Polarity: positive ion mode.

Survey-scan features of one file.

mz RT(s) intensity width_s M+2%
498.229 119 4.8e3 2 -
430.201 119 4.0e3 3 -
427.193 119 3.2e3 2 -
506.211 119 2.9e3 2 -
405.726 119 2.3e3 2 -
258.979 119 2.1e3 15 -
520.211 120 6.1e3 2 -
370.207 120 3.1e3 1 -
337.812 120 2.6e3 3 -
265.080 120 2.6e3 6 -
517.203 120 2.0e3 2 -
631.276 120 3.0e3 1 -
241.995 120 2.4e3 9 -
546.804 121 6.3e3 2 -
377.524 121 2.5e3 2 -
218.974 121 2.3e3 7 -
565.780 121 1.9e3 2 -
280.101 121 8.5e3 1 -
77.040 121 5.5e3 1 -
368.847 121 5.5e3 2 -
100.113 121 4.9e3 2 -
423.136 121 1.9e3 1 -
381.701 121 1.0e4 2 -
329.165 121 3.6e3 3 -
271.913 121 3.5e3 4 -
182.985 121 2.6e3 73 -
374.877 121 2.0e3 2 -
400.673 121 2.0e3 2 -
282.903 122 2.5e3 3 -
394.219 122 4.7e3 2 -
230.889 122 2.4e3 35 -
427.224 122 9.1e3 2 -
315.677 122 4.6e3 2 -
315.185 122 2.3e3 3 -
316.183 122 2.2e3 3 -
279.092 123 5.8e3 104 -
407.686 123 2.1e3 2 -
275.987 123 2.3e3 4 -
297.154 123 2.1e3 2 -
472.238 123 4.5e3 2 -
